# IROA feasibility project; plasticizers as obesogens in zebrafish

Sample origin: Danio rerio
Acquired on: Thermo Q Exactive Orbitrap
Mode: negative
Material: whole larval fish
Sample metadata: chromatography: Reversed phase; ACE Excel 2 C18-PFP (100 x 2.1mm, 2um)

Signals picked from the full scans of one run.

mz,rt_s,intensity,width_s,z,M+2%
290.933,248,1.9e4,3,-,-
115.999,249,1.9e4,2,-,-
256.902,249,2.5e4,2,-,-
100.988,250,7.4e4,4,-,-
89.076,250,7.2e4,3,-,-
224.963,252,3.5e4,158,-,-
78.958,252,2.0e4,4,-,-
89.074,253,1.2e5,1,-,-
268.953,253,3.8e4,4,-,-
89.076,254,1.2e5,1,-,-
219.949,255,2.1e4,3,-,-
419.906,256,1.9e4,2,-,-
160.918,256,2.3e4,3,-,-
130.014,256,2.5e4,4,-,-
100.988,256,8.9e4,4,-,-
157.979,256,2.7e4,3,-,-
98.024,257,2.2e4,2,-,-
112.989,259,2.0e4,2,-,-
302.899,260,2.5e4,1,-,-
330.923,261,1.9e4,7,-,-
88.901,262,8.4e4,1,-,-
89.075,263,1.5e5,1,-,-
100.988,263,7.9e4,7,-,-
238.877,263,2.5e4,4,-,-
112.989,263,1.9e4,2,-,-
144.945,264,2.4e4,1,-,-
202.941,265,7.2e4,238,-,-
231.978,265,2.5e4,2,-,-
198.894,266,2.8e4,6,-,-
117.114,266,2.0e4,1,-,-
89.076,267,8.8e4,2,-,-
440.885,267,2.3e4,3,-,-
418.904,268,1.2e5,245,-,-
322.898,268,5.1e4,215,-,-
308.914,268,2.2e4,2,-,-
112.989,268,2.2e4,6,-,-
330.923,268,2.1e4,4,-,-
299.859,268,2.0e4,2,-,-
242.907,269,2.5e4,2,-,-
92.007,269,7.1e4,156,-,-
88.899,269,1.2e5,1,-,-
231.931,269,1.9e4,2,-,-
88.901,270,9.4e4,1,-,-
374.912,270,2.5e4,18,-,-
263.939,270,2.1e4,2,-,-
530.879,270,2.4e4,17,-,-
144.945,271,2.0e4,5,-,-
100.988,271,8.1e4,21,-,-
198.894,271,2.2e4,5,-,-
286.934,271,1.9e4,3,-,-
226.928,271,1.8e4,1,-,-
88.899,272,1.4e5,2,-,-
238.877,273,2.3e4,3,-,-
219.893,273,2.1e4,3,-,-
160.918,274,2.1e4,4,-,-
88.899,274,1.1e5,1,-,-
344.880,275,1.9e4,3,-,-
440.885,275,1.9e4,8,-,-
172.970,276,4.0e4,51,-,-
310.931,277,2.1e4,2,-,-
103.999,277,1.9e4,1,-,-
89.074,277,1.3e5,2,-,-
131.035,279,4.8e4,6,-,-
118.987,279,5.1e4,236,-,-
88.899,279,1.5e5,1,-,-
328.907,280,3.2e4,20,-,-
88.901,280,1.3e5,1,-,-
156.962,281,2.8e4,72,-,-
229.963,281,2.2e4,3,-,-
114.989,281,2.1e4,1,-,-
160.842,281,1.8e4,1,-,-
89.076,281,1.1e5,3,-,-
307.928,282,5.3e4,236,-,-
88.901,283,1.0e5,2,-,-
103.003,283,2.9e4,9,-,-
308.930,283,2.1e4,4,-,-
330.922,283,1.9e4,2,-,-
352.931,284,2.1e4,2,-,-
231.978,285,2.4e4,2,-,-
196.941,285,1.9e4,4,-,-
286.934,285,1.9e4,1,-,-
118.992,287,2.2e4,5,-,-
89.075,287,1.5e5,2,-,-
148.944,287,1.8e4,4,-,-
446.898,288,1.9e4,2,-,-
89.076,289,5.5e4,3,-,-
157.979,289,2.2e4,4,-,-
263.939,289,2.1e4,8,-,-
127.015,289,1.8e4,2,-,-
78.958,289,2.0e4,5,-,-
144.975,291,3.3e4,11,-,-
219.893,291,2.0e4,1,-,-
246.944,292,3.3e4,12,-,-
196.941,292,2.0e4,4,-,-
120.002,292,2.1e4,2,-,-
88.901,294,1.3e5,4,-,-
138.965,294,5.0e4,241,-,-
117.115,294,2.0e4,2,-,-
84.990,295,1.3e5,388,-,-
230.975,295,2.3e4,3,-,-
134.994,297,1.4e5,241,-,-
100.988,297,9.5e4,20,-,-
78.958,297,2.5e4,8,-,-
117.986,297,1.4e5,308,-,-
238.878,297,2.6e4,4,-,-
111.973,298,3.6e4,67,-,-
96.960,298,6.8e4,222,-,-
160.918,299,2.1e4,11,-,-
299.859,299,1.8e4,2,-,-
196.921,299,6.9e4,249,-,-
89.076,299,1.5e5,2,-,-
198.894,300,2.2e4,3,-,-
219.893,300,2.2e4,5,-,-
229.963,300,2.3e4,1,-,-
89.075,302,1.4e5,1,-,-
302.899,303,2.0e4,4,-,-
88.966,304,1.3e5,3,-,-
216.939,305,2.1e4,6,-,-
88.899,305,1.4e5,1,-,-
88.901,306,1.0e5,2,-,-
269.854,309,2.0e4,2,-,-
352.931,309,2.2e4,3,-,-
100.988,310,8.5e4,17,-,-
89.076,310,9.1e4,1,-,-
116.986,310,4.9e4,2,-,-
136.932,311,2.1e4,6,-,-
440.885,311,2.0e4,4,-,-
118.992,311,2.5e4,21,-,-
162.988,311,2.3e4,7,-,-
238.878,312,2.5e4,3,-,-
330.922,312,2.0e4,4,-,-
117.114,313,2.0e4,1,-,-
160.842,313,1.9e4,2,-,-
89.076,313,1.3e5,2,-,-
144.945,313,2.2e4,1,-,-
88.902,315,5.6e4,2,-,-
117.114,315,1.9e4,1,-,-
115.015,316,2.6e4,2,-,-
219.893,316,2.6e4,4,-,-
256.902,316,1.9e4,3,-,-
198.894,316,2.9e4,3,-,-
231.978,317,2.3e4,7,-,-
89.075,318,1.4e5,2,-,-
246.970,318,2.4e4,4,-,-
364.051,320,1.8e4,7,-,-
222.936,321,3.1e4,8,-,-
254.089,321,2.4e4,5,-,-
196.941,321,1.9e4,2,-,-
343.074,321,3.1e4,5,-,-
144.975,321,2.7e4,5,-,-
320.060,322,4.2e4,6,-,-
253.078,322,6.0e4,6,-,-
202.970,324,4.3e4,239,-,-
89.076,324,1.2e5,2,-,-
197.940,324,1.8e4,1,-,-
148.943,324,2.0e4,2,-,-
298.916,325,2.7e4,12,-,-
198.894,325,2.1e4,2,-,-
88.901,325,1.0e5,2,-,-
100.988,326,8.8e4,17,-,-
88.899,326,1.4e5,2,-,-
263.939,327,1.9e4,2,-,-
219.893,327,2.8e4,2,-,-
340.938,327,2.8e4,2,-,-
136.932,327,1.9e4,2,-,-
180.999,328,1.9e4,4,-,-
117.114,329,2.1e4,2,-,-
238.877,329,2.5e4,3,-,-
230.975,329,2.0e4,2,-,-
89.076,329,1.1e5,1,-,-
352.931,331,2.1e4,2,-,-
88.899,332,1.0e5,1,-,-
88.901,333,1.5e5,1,-,-
219.893,334,2.2e4,1,-,-
144.976,334,2.4e4,6,-,-
88.901,335,1.2e5,1,-,-
112.989,337,2.1e4,2,-,-
88.899,337,1.2e5,2,-,-
330.922,338,1.8e4,7,-,-
100.988,340,7.9e4,4,-,-
440.885,340,2.2e4,1,-,-
88.966,340,1.4e5,3,-,-
88.901,341,1.0e5,2,-,-
120.002,341,2.1e4,15,-,-
88.899,342,1.3e5,3,-,-
78.958,342,2.3e4,8,-,-
118.992,343,2.4e4,35,-,-
100.988,344,6.9e4,3,-,-
89.076,345,7.9e4,3,-,-
88.901,345,5.7e4,2,-,-
144.945,345,1.9e4,2,-,-
157.979,345,2.0e4,2,-,-
308.914,346,2.1e4,11,-,-
170.941,346,3.8e4,124,-,-
89.075,346,1.5e5,1,-,-
100.988,346,7.4e4,2,-,-
89.011,348,9.2e4,2,-,-
88.901,348,4.3e4,3,-,-
89.075,348,1.3e5,3,-,-
184.970,348,2.9e4,68,-,-
88.899,349,1.3e5,2,-,-
219.893,349,2.6e4,1,-,-
88.966,349,1.3e5,1,-,-
100.988,349,6.3e4,6,-,-
189.999,351,2.7e4,33,-,-
162.839,351,2.0e4,4,-,-
340.937,351,2.0e4,6,-,-
238.878,352,2.3e4,3,-,-
88.899,353,9.4e4,2,-,-
89.075,353,1.1e5,1,-,-
92.007,353,7.0e4,90,-,-
88.901,353,6.2e4,1,-,-
196.941,354,1.8e4,3,-,-
100.988,354,5.4e4,2,-,-
89.075,355,1.3e5,1,-,-
88.899,356,1.1e5,1,-,-
100.988,357,5.5e4,3,-,-
89.075,357,8.9e4,2,-,-
88.899,357,9.4e4,2,-,-
88.966,358,1.1e5,2,-,-
174.004,358,4.0e4,36,-,-
92.025,358,7.2e4,12,-,-
100.988,359,5.1e4,2,-,-
83.025,360,1.4e5,12,-,-
173.020,360,2.1e4,2,-,-
89.075,360,7.1e4,2,-,-
200.934,360,2.1e4,2,-,-
100.988,361,4.3e4,1,-,-
211.981,361,4.2e4,60,-,-
73.996,361,2.1e4,2,-,-
160.842,362,3.0e4,4,-,-
206.032,362,4.3e4,3,-,-
158.009,362,4.8e4,47,-,-
127.999,362,4.6e4,34,-,-
208.048,362,3.0e4,3,-,-
162.041,362,2.6e4,4,-,-
207.040,362,1.9e4,2,-,-
148.025,363,1.3e5,55,-,-
100.988,363,4.7e4,4,-,-
101.007,363,4.1e4,65,-,-
164.058,363,3.9e4,3,-,-
176.020,363,1.9e4,3,-,-
88.899,363,6.7e4,2,-,-
198.936,363,1.5e5,413,-,-
131.035,363,1.1e5,4,-,-
92.025,363,9.0e4,4,-,-
88.967,363,7.3e4,3,-,-
146.010,364,6.9e4,54,-,-
149.009,364,6.2e4,48,-,-
155.010,364,4.6e4,32,-,-
204.015,364,1.9e4,4,-,-
198.894,364,2.0e4,7,-,-
201.015,364,4.1e4,52,-,-
303.050,365,6.0e4,3,-,-
535.155,365,1.9e4,1,-,-
305.048,365,1.9e4,2,-,-
88.901,365,7.2e4,3,-,-
313.078,365,4.7e4,2,-,-
269.090,365,2.6e4,2,-,-
325.032,365,2.1e4,2,-,-
365.050,365,2.0e4,2,-,-
379.051,365,5.2e4,2,-,-
135.030,365,5.0e4,3,-,-
397.030,365,4.9e4,2,-,-
132.995,365,3.2e4,5,-,-
403.048,365,2.7e4,2,-,-
89.075,366,1.2e5,3,-,-
88.899,366,9.2e4,1,-,-
88.966,367,1.0e5,2,-,-
92.025,368,1.0e5,2,-,-
89.077,368,3.7e4,3,-,-
112.989,368,2.9e4,2,-,-
231.025,369,3.7e4,42,-,-
134.009,369,2.7e4,19,-,-
219.893,369,2.1e4,4,-,-
97.065,370,5.1e4,2,-,-
101.024,370,4.2e4,3,-,-
99.019,370,9.0e4,21,-,-
227.054,371,3.6e4,3,-,-
131.018,371,1.9e4,6,-,-
89.075,371,1.1e5,2,-,-
89.077,372,3.6e4,4,-,-
132.030,372,1.2e5,78,-,-
237.088,373,3.3e4,2,-,-
350.071,373,6.3e4,2,-,-
185.020,373,2.8e4,24,-,-
112.004,373,1.3e5,63,-,-
92.025,373,1.1e5,6,-,-
372.080,373,9.5e4,2,1,-
328.090,373,8.5e4,2,1,-
115.999,373,6.8e4,66,-,-
147.041,373,1.9e4,5,-,-
318.060,373,1.8e4,2,-,-
118.015,373,1.4e5,93,-,-
139.015,373,7.2e4,66,-,-
142.015,373,6.6e4,59,-,-
88.967,373,6.2e4,2,-,-
112.989,373,3.5e4,5,-,-
215.031,373,2.9e4,46,-,-
109.004,373,2.7e4,69,-,-
103.999,374,2.4e4,8,-,-
137.981,374,2.7e4,62,-,-
100.988,375,3.9e4,6,-,-
160.025,375,3.8e4,56,-,-
97.004,375,4.0e4,69,-,-
92.025,376,1.2e5,2,-,-
92.007,376,6.9e4,8,-,-
300.049,376,1.4e5,3,-,-
153.065,376,2.0e4,2,-,-
232.059,376,1.2e5,3,1,-
138.031,376,1.1e5,91,1,-
306.066,376,4.5e4,3,-,-
231.956,376,2.6e4,11,-,-
344.039,376,2.6e4,3,-,-
228.050,376,2.4e4,2,-,-
89.075,376,1.2e5,1,-,-
88.902,376,6.0e4,2,-,-
187.035,376,6.0e4,53,-,-
282.069,376,3.5e4,2,-,-
368.036,376,3.3e4,3,-,-
169.088,377,8.5e4,3,-,-
294.029,377,4.2e4,3,-,-
159.066,377,1.9e4,3,-,-
115.015,377,4.4e4,91,-,-
92.025,377,1.1e5,1,1,-
221.941,377,2.6e4,6,-,-
223.034,378,4.9e4,2,-,-
99.019,378,9.0e4,6,-,-
180.052,378,4.3e4,2,-,-
222.026,378,3.6e4,2,-,-
103.014,378,7.5e4,105,-,-
88.899,379,7.5e4,2,-,-
92.025,379,1.1e5,2,-,-
127.999,379,3.0e4,2,-,-
89.075,380,7.8e4,2,-,-
87.008,381,9.9e4,117,-,-
127.999,381,3.2e4,3,-,-
319.066,381,2.6e4,1,-,-
92.025,381,1.1e5,2,-,-
136.932,381,2.3e4,76,-,-
175.036,381,1.9e4,30,-,-
261.951,382,2.1e4,12,-,-
75.008,382,1.1e5,98,-,-
199.981,383,4.6e4,88,-,-
88.965,383,8.1e4,19,-,-
312.095,384,2.9e4,2,-,-
334.076,384,2.5e4,2,-,-
112.989,384,3.7e4,11,-,-
169.026,384,7.4e4,63,-,-
171.041,385,8.6e4,77,1,-
154.026,385,1.9e4,7,-,-
86.024,385,7.1e4,86,-,-
92.025,385,1.2e5,5,-,-
305.941,385,2.2e4,43,-,-
102.020,386,1.1e5,86,-,-
127.999,386,3.1e4,9,-,-
147.041,386,2.2e4,48,-,-
651.098,386,1.9e4,1,-,-
146.046,387,3.0e4,72,-,-
241.033,387,2.0e4,2,-,-
89.075,388,7.4e4,1,-,-
157.025,388,9.3e4,81,-,-
88.899,388,7.1e4,3,-,-
126.019,388,5.4e4,77,-,-
112.989,388,3.8e4,2,-,-
189.052,389,1.9e4,6,-,-
86.007,389,2.1e4,6,-,-
325.536,389,9.1e4,2,2,-
89.075,390,8.1e4,1,-,-
92.025,390,1.3e5,9,-,-
144.030,390,7.8e4,75,-,-
88.899,390,7.2e4,2,-,-
217.962,390,2.3e4,67,-,-
217.111,391,2.8e4,2,-,-
88.966,391,5.6e4,2,-,-
515.128,391,2.5e4,2,-,-
634.105,391,1.1e5,2,1,-
237.088,391,4.0e4,2,-,-
204.124,392,1.9e4,1,-,-
89.010,392,7.1e4,9,-,-
74.024,392,2.5e4,54,-,-
88.901,392,4.0e4,2,-,-
87.020,392,1.9e4,68,-,-
610.093,393,4.3e4,2,1,-
127.999,393,2.3e4,5,-,-
283.069,393,2.1e4,4,-,-
650.099,393,5.0e4,2,1,-
89.024,393,4.4e4,168,-,-
112.015,393,2.4e4,75,-,-
92.007,394,7.1e4,26,-,-
252.074,395,2.3e4,2,-,-
89.075,395,6.8e4,3,-,-
88.899,396,6.6e4,3,-,-
250.057,396,3.1e4,2,-,-
196.036,396,2.1e4,53,-,-
539.140,396,2.7e4,2,-,-
218.104,397,5.9e4,2,-,-
226.047,397,2.6e4,53,-,-
277.059,397,1.3e5,2,1,36
219.088,397,2.0e4,2,-,-
